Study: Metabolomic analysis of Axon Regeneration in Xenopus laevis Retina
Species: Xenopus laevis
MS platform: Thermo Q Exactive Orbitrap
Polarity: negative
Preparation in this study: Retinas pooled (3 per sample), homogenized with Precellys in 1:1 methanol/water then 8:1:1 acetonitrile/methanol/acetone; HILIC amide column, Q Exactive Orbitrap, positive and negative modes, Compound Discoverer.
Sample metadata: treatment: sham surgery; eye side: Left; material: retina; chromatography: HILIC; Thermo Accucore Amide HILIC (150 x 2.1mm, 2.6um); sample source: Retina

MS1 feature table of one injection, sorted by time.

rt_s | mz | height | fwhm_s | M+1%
96 | 126.935 | 3.8e3 | 6 | -
96 | 190.003 | 3.7e3 | 9 | -
96 | 452.923 | 3.7e3 | 12 | -
96 | 118.930 | 3.6e3 | 18 | -
96 | 179.841 | 3.6e3 | 17 | -
96 | 117.018 | 3.5e3 | 5 | -
96 | 133.991 | 3.3e3 | 9 | -
96 | 253.827 | 3.3e3 | 7 | -
96 | 211.915 | 3.3e3 | 14 | -
96 | 261.813 | 3.2e3 | 5 | -
96 | 247.890 | 2.7e3 | 12 | -
96 | 198.889 | 2.6e3 | 7 | -
96 | 265.951 | 2.6e3 | 6 | -
96 | 144.923 | 2.6e3 | 16 | -
96 | 364.099 | 2.5e3 | 10 | -
96 | 156.056 | 2.4e3 | 22 | -
96 | 468.897 | 2.2e3 | 14 | -
96 | 441.681 | 2.1e3 | 9 | -
97 | 789.434 | 2.1e3 | 22 | -
98 | 93.007 | 3.2e4 | 4 | -
98 | 91.001 | 3.0e4 | 4 | -
98 | 91.004 | 1.9e4 | 6 | -
98 | 102.956 | 1.8e4 | 6 | -
98 | 197.803 | 1.6e4 | 13 | -
98 | 82.953 | 1.1e4 | 7 | -
98 | 91.000 | 1.0e4 | 9 | -
98 | 112.982 | 9.2e3 | 4 | -
98 | 263.115 | 6.7e3 | 9 | -
98 | 202.802 | 6.6e3 | 14 | -
98 | 362.101 | 6.5e3 | 7 | -
98 | 91.005 | 6.2e3 | 7 | -
98 | 118.013 | 6.0e3 | 8 | -
98 | 90.994 | 5.9e3 | 10 | -
98 | 171.870 | 5.3e3 | 9 | -
98 | 105.959 | 5.3e3 | 7 | -
98 | 159.844 | 5.2e3 | 6 | -
98 | 199.800 | 5.1e3 | 9 | -
98 | 378.150 | 4.9e3 | 6 | -
98 | 173.084 | 4.7e3 | 13 | -
98 | 306.919 | 3.8e3 | 9 | -
98 | 188.857 | 3.6e3 | 7 | -
98 | 265.877 | 3.6e3 | 9 | -
98 | 135.920 | 3.6e3 | 17 | -
98 | 181.899 | 3.3e3 | 16 | -
98 | 249.942 | 3.3e3 | 16 | -
98 | 199.798 | 3.0e3 | 20 | -
98 | 253.773 | 2.8e3 | 5 | -
98 | 238.858 | 2.7e3 | 10 | -
98 | 181.837 | 2.7e3 | 17 | -
98 | 206.843 | 2.3e3 | 16 | -
98 | 240.855 | 2.3e3 | 7 | -
99 | 212.884 | 2.0e4 | 5 | -
99 | 255.771 | 3.0e3 | 19 | -
100 | 87.718 | 2.4e3 | 16 | -
102 | 107.993 | 3.8e4 | 5 | -
102 | 68.994 | 1.9e4 | 10 | -
102 | 162.840 | 5.5e3 | 7 | -
104 | 137.008 | 2.2e4 | 4 | -
104 | 189.931 | 1.5e4 | 5 | -
104 | 212.884 | 1.1e4 | 4 | -
104 | 135.970 | 8.4e3 | 8 | -
104 | 189.864 | 2.7e3 | 5 | -
105 | 138.005 | 6.1e3 | 21 | -
107 | 171.831 | 3.0e3 | 8 | -
108 | 169.833 | 6.1e3 | 32 | -
110 | 87.721 | 2.3e3 | 15 | -
111 | 170.870 | 4.6e4 | 4 | -
111 | 185.865 | 4.4e4 | 4 | -
111 | 114.016 | 4.1e4 | 4 | -
111 | 248.960 | 3.8e4 | 4 | -
111 | 421.227 | 3.8e4 | 4 | -
111 | 129.975 | 3.8e4 | 4 | -
111 | 128.959 | 3.7e4 | 4 | -
111 | 158.846 | 3.7e4 | 4 | -
111 | 186.001 | 3.5e4 | 4 | -
111 | 259.816 | 2.7e4 | 5 | -
111 | 189.931 | 2.4e4 | 4 | -
111 | 159.869 | 2.4e4 | 4 | -
111 | 159.878 | 2.2e4 | 4 | -
111 | 188.861 | 2.1e4 | 4 | 21
111 | 146.938 | 2.0e4 | 4 | -
111 | 197.803 | 2.0e4 | 4 | -
111 | 316.948 | 1.9e4 | 4 | -
111 | 231.931 | 1.7e4 | 4 | -
111 | 166.832 | 1.7e4 | 4 | -
111 | 119.946 | 1.7e4 | 4 | -
111 | 305.963 | 1.5e4 | 4 | -
111 | 186.103 | 1.4e4 | 5 | -
111 | 143.864 | 1.1e4 | 4 | -
111 | 384.936 | 1.1e4 | 4 | -
111 | 196.946 | 1.1e4 | 5 | -
111 | 173.084 | 1.0e4 | 4 | -
111 | 264.935 | 9.8e3 | 4 | -
111 | 102.956 | 9.7e3 | 4 | -
111 | 186.897 | 8.5e3 | 7 | -
111 | 203.844 | 8.2e3 | 5 | -
111 | 126.880 | 7.9e3 | 4 | -
111 | 159.844 | 7.6e3 | 5 | -
111 | 325.185 | 7.0e3 | 6 | -
111 | 199.799 | 6.6e3 | 4 | -
111 | 179.841 | 6.4e3 | 4 | -
111 | 163.846 | 6.3e3 | 5 | -
111 | 161.849 | 6.2e3 | 4 | -
111 | 238.932 | 6.1e3 | 13 | -
111 | 132.864 | 5.8e3 | 7 | -
111 | 145.949 | 5.5e3 | 13 | -
111 | 117.018 | 5.2e3 | 4 | -
111 | 126.904 | 4.9e3 | 7 | -
111 | 135.075 | 4.9e3 | 13 | -
111 | 125.898 | 4.6e3 | 13 | -
111 | 244.807 | 4.5e3 | 13 | -
111 | 116.927 | 4.4e3 | 15 | -
111 | 156.056 | 3.9e3 | 15 | -
111 | 179.840 | 3.9e3 | 17 | -
111 | 179.862 | 3.9e3 | 16 | -
111 | 181.837 | 3.2e3 | 14 | -
111 | 182.899 | 2.6e3 | 15 | -
111 | 288.087 | 2.1e3 | 8 | -
113 | 176.817 | 2.9e4 | 5 | -
113 | 594.322 | 2.4e3 | 7 | -
114 | 329.657 | 5.6e3 | 3 | -
114 | 331.655 | 4.5e3 | 5 | -
115 | 107.993 | 3.5e4 | 10 | -
116 | 138.859 | 4.3e4 | 6 | -
116 | 170.870 | 4.1e4 | 4 | -
116 | 92.006 | 3.9e4 | 4 | -
116 | 209.833 | 3.5e4 | 6 | -
116 | 139.001 | 3.5e4 | 13 | -
116 | 421.227 | 3.5e4 | 6 | 24
116 | 158.846 | 3.4e4 | 7 | -
116 | 157.870 | 3.3e4 | 4 | -
116 | 137.008 | 3.2e4 | 5 | -
116 | 186.001 | 3.2e4 | 3 | -
116 | 148.006 | 3.1e4 | 7 | -
116 | 248.960 | 3.1e4 | 6 | -
116 | 129.975 | 3.0e4 | 3 | -
116 | 225.795 | 2.9e4 | 14 | 23
116 | 114.016 | 2.7e4 | 5 | -
116 | 259.816 | 2.5e4 | 4 | -
116 | 172.867 | 2.4e4 | 5 | -
116 | 220.814 | 2.1e4 | 7 | -
116 | 135.970 | 2.1e4 | 4 | -
116 | 218.817 | 2.0e4 | 7 | -
116 | 203.799 | 1.9e4 | 5 | -
116 | 142.896 | 1.7e4 | 4 | -
116 | 164.004 | 1.7e4 | 7 | -
116 | 146.938 | 1.6e4 | 4 | -
116 | 305.963 | 1.6e4 | 4 | -
116 | 146.965 | 1.6e4 | 4 | -
116 | 316.948 | 1.6e4 | 6 | -
116 | 209.068 | 1.5e4 | 7 | -
116 | 144.991 | 1.5e4 | 48 | -
116 | 159.878 | 1.4e4 | 4 | -
116 | 93.007 | 1.4e4 | 4 | -
116 | 214.135 | 1.4e4 | 6 | 15
116 | 102.956 | 1.4e4 | 4 | -
116 | 307.961 | 1.4e4 | 4 | -
116 | 119.946 | 1.4e4 | 4 | -
116 | 231.931 | 1.4e4 | 7 | -
116 | 191.000 | 1.4e4 | 8 | -
116 | 141.867 | 1.3e4 | 4 | -
116 | 186.103 | 1.3e4 | 5 | -
116 | 235.926 | 1.2e4 | 7 | -
116 | 123.901 | 1.2e4 | 8 | -
116 | 188.861 | 1.2e4 | 6 | 20
116 | 178.880 | 1.1e4 | 7 | -
116 | 179.902 | 1.1e4 | 4 | -
116 | 82.953 | 1.1e4 | 7 | -
116 | 196.946 | 1.0e4 | 6 | -
116 | 200.119 | 1.0e4 | 6 | -
116 | 182.896 | 1.0e4 | 6 | -
116 | 126.880 | 1.0e4 | 5 | -
116 | 194.988 | 9.6e3 | 60 | -
116 | 207.918 | 9.5e3 | 4 | -
116 | 277.131 | 8.9e3 | 6 | -
116 | 258.916 | 8.8e3 | 6 | -
116 | 332.922 | 8.6e3 | 14 | -
116 | 161.849 | 8.2e3 | 6 | -
116 | 136.909 | 8.2e3 | 4 | -
116 | 328.128 | 8.1e3 | 9 | -
116 | 161.875 | 7.3e3 | 4 | -
116 | 105.959 | 6.8e3 | 4 | -
116 | 173.084 | 6.7e3 | 4 | -
116 | 169.873 | 6.7e3 | 7 | -
116 | 249.099 | 6.6e3 | 7 | -
116 | 325.185 | 6.6e3 | 6 | -
116 | 222.811 | 6.5e3 | 4 | -
116 | 215.868 | 6.5e3 | 7 | -
116 | 203.844 | 6.4e3 | 7 | -
116 | 253.827 | 6.4e3 | 12 | -
116 | 362.102 | 6.4e3 | 6 | -
116 | 177.865 | 6.2e3 | 29 | -
116 | 300.097 | 6.2e3 | 9 | -
116 | 170.943 | 5.8e3 | 9 | -
116 | 163.846 | 5.8e3 | 6 | -
116 | 152.925 | 5.7e3 | 7 | -
116 | 256.822 | 5.6e3 | 14 | -
116 | 125.899 | 5.6e3 | 4 | -
116 | 180.878 | 5.6e3 | 7 | -
116 | 177.844 | 5.5e3 | 5 | -
116 | 311.169 | 5.4e3 | 10 | -
116 | 258.819 | 5.2e3 | 7 | -
116 | 225.897 | 5.0e3 | 7 | -
116 | 104.953 | 4.9e3 | 15 | -
116 | 171.870 | 4.9e3 | 7 | -
116 | 336.078 | 4.7e3 | 9 | -
116 | 128.877 | 4.7e3 | 9 | -
116 | 238.858 | 4.5e3 | 5 | -
116 | 298.943 | 4.4e3 | 9 | -
116 | 117.018 | 4.3e3 | 7 | -
116 | 215.880 | 4.3e3 | 7 | -
116 | 118.013 | 4.1e3 | 7 | -
116 | 108.934 | 3.9e3 | 4 | -
116 | 309.958 | 3.7e3 | 7 | -
116 | 246.805 | 3.4e3 | 16 | -
116 | 210.884 | 3.4e3 | 19 | -
116 | 249.942 | 3.1e3 | 8 | -
116 | 92.927 | 2.9e3 | 12 | -
116 | 206.840 | 2.9e3 | 12 | -
116 | 339.200 | 2.8e3 | 7 | -
116 | 408.179 | 2.8e3 | 12 | -
116 | 174.864 | 2.7e3 | 7 | -
116 | 133.991 | 2.6e3 | 6 | -
116 | 165.843 | 2.5e3 | 16 | -
116 | 162.902 | 2.3e3 | 9 | -
116 | 178.904 | 2.2e3 | 6 | -
116 | 232.109 | 2.2e3 | 5 | -
116 | 183.848 | 2.1e3 | 7 | -
117 | 264.935 | 9.3e3 | 7 | -
117 | 143.864 | 8.0e3 | 4 | -
117 | 372.130 | 7.8e3 | 6 | -
117 | 167.836 | 7.2e3 | 66 | -
117 | 384.936 | 7.0e3 | 5 | -
117 | 159.844 | 6.6e3 | 5 | -
117 | 118.930 | 5.2e3 | 8 | -
117 | 265.851 | 4.9e3 | 7 | -
117 | 452.923 | 4.5e3 | 4 | -
117 | 121.943 | 4.4e3 | 5 | -
117 | 211.830 | 4.0e3 | 9 | -
117 | 181.899 | 3.8e3 | 9 | -
117 | 115.003 | 3.1e3 | 13 | -
117 | 378.150 | 2.9e3 | 7 | -
117 | 194.924 | 2.8e3 | 29 | -
117 | 439.684 | 2.4e3 | 10 | -
117 | 231.071 | 2.2e3 | 26 | -
119 | 157.871 | 3.4e4 | 5 | -
119 | 180.899 | 2.4e4 | 7 | -
119 | 182.810 | 1.9e4 | 5 | -
119 | 195.806 | 7.0e3 | 8 | -
119 | 203.819 | 4.4e3 | 4 | -
120 | 142.896 | 2.0e4 | 7 | -
120 | 80.915 | 8.2e3 | 5 | -
120 | 98.906 | 6.2e3 | 26 | -
120 | 187.863 | 5.4e3 | 13 | -
120 | 249.789 | 4.6e3 | 5 | -
121 | 134.863 | 5.6e3 | 16 | -
121 | 270.751 | 2.4e3 | 25 | -
122 | 182.810 | 1.9e4 | 5 | -
122 | 237.765 | 1.5e4 | 16 | -
122 | 247.749 | 6.5e3 | 16 | -
122 | 242.758 | 6.4e3 | 16 | -
122 | 144.893 | 6.4e3 | 31 | -
122 | 80.973 | 5.2e3 | 5 | -
122 | 244.756 | 4.2e3 | 17 | -
122 | 100.904 | 3.6e3 | 42 | -
122 | 121.912 | 2.5e3 | 37 | -
122 | 100.903 | 2.4e3 | 15 | -
122 | 87.718 | 2.3e3 | 13 | -
122 | 87.718 | 2.3e3 | 19 | -
122 | 246.753 | 2.1e3 | 7 | -
126 | 146.891 | 3.5e3 | 32 | -
127 | 84.950 | 6.8e3 | 16 | -
128 | 139.001 | 2.1e4 | 9 | -
128 | 250.739 | 8.1e3 | 9 | -
128 | 268.777 | 2.2e3 | 13 | -
129 | 92.006 | 4.5e4 | 4 | -
129 | 285.708 | 4.1e4 | 14 | -
129 | 126.921 | 4.1e4 | 5 | -
129 | 287.705 | 3.6e4 | 14 | -
129 | 124.923 | 3.6e4 | 6 | -
129 | 82.953 | 3.2e4 | 9 | -
129 | 252.014 | 2.3e4 | 7 | 12
129 | 80.916 | 2.2e4 | 7 | -
129 | 78.918 | 2.0e4 | 14 | -
129 | 142.896 | 2.0e4 | 7 | -
129 | 201.821 | 1.9e4 | 6 | -
129 | 283.710 | 1.7e4 | 14 | -
129 | 289.703 | 1.5e4 | 14 | -
129 | 102.956 | 9.4e3 | 3 | -
129 | 203.819 | 6.1e3 | 6 | -
129 | 105.959 | 5.9e3 | 15 | -
129 | 301.769 | 4.9e3 | 5 | -
129 | 188.844 | 4.0e3 | 14 | -
129 | 187.894 | 3.9e3 | 28 | -
129 | 186.846 | 3.2e3 | 20 | -
129 | 253.784 | 2.9e3 | 6 | -
129 | 139.896 | 2.6e3 | 30 | -
129 | 165.902 | 2.1e3 | 7 | -
130 | 204.791 | 4.5e4 | 8 | -
130 | 190.928 | 4.3e4 | 4 | -
130 | 165.000 | 4.3e4 | 9 | -
130 | 220.766 | 4.0e4 | 13 | -
130 | 257.819 | 3.0e4 | 5 | -
130 | 267.748 | 2.8e4 | 28 | 8
130 | 182.810 | 2.7e4 | 7 | -
130 | 255.822 | 2.6e4 | 5 | -
130 | 198.808 | 2.1e4 | 5 | -
130 | 128.959 | 2.0e4 | 6 | -
130 | 231.810 | 2.0e4 | 16 | -
130 | 186.001 | 1.9e4 | 5 | -
130 | 226.761 | 1.9e4 | 8 | -
130 | 68.994 | 1.7e4 | 16 | -
130 | 265.750 | 1.6e4 | 16 | -
130 | 248.960 | 1.6e4 | 5 | -
130 | 199.823 | 1.5e4 | 8 | -
130 | 189.931 | 1.3e4 | 6 | -
130 | 129.975 | 1.3e4 | 4 | -
130 | 164.004 | 1.2e4 | 19 | -
130 | 231.931 | 9.8e3 | 6 | -
130 | 159.869 | 8.7e3 | 5 | -
130 | 144.894 | 8.2e3 | 20 | -
130 | 220.814 | 7.4e3 | 7 | -
130 | 311.698 | 6.5e3 | 17 | -
130 | 313.696 | 6.0e3 | 20 | -
130 | 210.783 | 5.6e3 | 7 | -
130 | 251.787 | 5.0e3 | 8 | -
130 | 252.737 | 4.2e3 | 7 | -
130 | 197.801 | 3.8e3 | 6 | -
130 | 299.772 | 3.7e3 | 21 | -
130 | 349.913 | 3.7e3 | 16 | -
130 | 452.923 | 3.3e3 | 10 | -
130 | 248.741 | 3.2e3 | 12 | -
130 | 315.694 | 3.1e3 | 14 | -
130 | 144.853 | 2.9e3 | 13 | -
130 | 169.849 | 2.6e3 | 8 | -
130 | 353.908 | 2.3e3 | 20 | -
131 | 137.008 | 2.7e4 | 3 | -
131 | 233.808 | 2.2e4 | 7 | -
131 | 180.899 | 1.7e4 | 4 | -
131 | 146.938 | 1.1e4 | 9 | -
131 | 235.926 | 9.5e3 | 6 | -
131 | 316.948 | 8.7e3 | 6 | -
131 | 235.805 | 7.8e3 | 5 | -
131 | 271.744 | 7.1e3 | 18 | -
131 | 216.877 | 6.8e3 | 8 | -
131 | 159.878 | 5.7e3 | 10 | -
131 | 264.935 | 5.7e3 | 5 | -
131 | 126.880 | 5.5e3 | 6 | -
131 | 141.867 | 4.6e3 | 5 | -
131 | 136.909 | 4.0e3 | 15 | -
131 | 181.899 | 2.6e3 | 18 | -
131 | 179.841 | 2.4e3 | 5 | -
131 | 309.700 | 2.3e3 | 19 | -
134 | 178.977 | 7.6e3 | 42 | -
136 | 190.928 | 3.4e4 | 4 | -
136 | 257.819 | 3.1e4 | 4 | -
136 | 208.786 | 2.4e4 | 5 | -
136 | 248.960 | 1.6e4 | 4 | -
136 | 259.816 | 1.4e4 | 4 | -
136 | 186.001 | 1.2e4 | 5 | -
136 | 231.931 | 1.1e4 | 4 | -
136 | 191.855 | 1.0e4 | 4 | -
136 | 114.016 | 9.0e3 | 4 | -
136 | 301.770 | 6.6e3 | 6 | -
136 | 222.830 | 5.8e3 | 10 | -
136 | 182.896 | 4.9e3 | 6 | -
136 | 197.802 | 4.7e3 | 9 | -
136 | 146.965 | 4.3e3 | 6 | -
136 | 351.911 | 4.2e3 | 5 | -
136 | 384.936 | 3.7e3 | 7 | -
136 | 125.899 | 3.4e3 | 30 | -
136 | 141.867 | 2.7e3 | 8 | -
136 | 255.016 | 2.4e3 | 26 | -
137 | 165.000 | 4.6e4 | 26 | -
137 | 255.822 | 3.6e4 | 4 | -
137 | 157.872 | 2.9e4 | 13 | -
137 | 148.006 | 2.8e4 | 5 | -
137 | 180.972 | 2.2e4 | 5 | -
137 | 142.896 | 1.9e4 | 7 | -
137 | 128.959 | 1.9e4 | 4 | -
137 | 158.846 | 1.6e4 | 5 | -
137 | 68.994 | 1.6e4 | 10 | -
137 | 180.899 | 1.2e4 | 5 | -
137 | 186.103 | 1.1e4 | 12 | -
137 | 189.931 | 1.0e4 | 5 | -
137 | 78.918 | 9.9e3 | 9 | -
137 | 123.901 | 9.9e3 | 21 | -
137 | 129.975 | 9.5e3 | 5 | -
137 | 172.867 | 9.3e3 | 4 | -
137 | 166.832 | 8.6e3 | 5 | -
137 | 316.948 | 8.4e3 | 3 | -
137 | 196.946 | 6.7e3 | 4 | -
137 | 219.096 | 6.7e3 | 4 | -
137 | 300.097 | 6.1e3 | 10 | -
137 | 173.084 | 5.3e3 | 13 | -
137 | 422.230 | 4.9e3 | 10 | -
137 | 325.184 | 4.8e3 | 8 | -
137 | 834.509 | 4.7e3 | 6 | 47
137 | 179.902 | 4.6e3 | 5 | -
137 | 332.922 | 4.3e3 | 7 | -
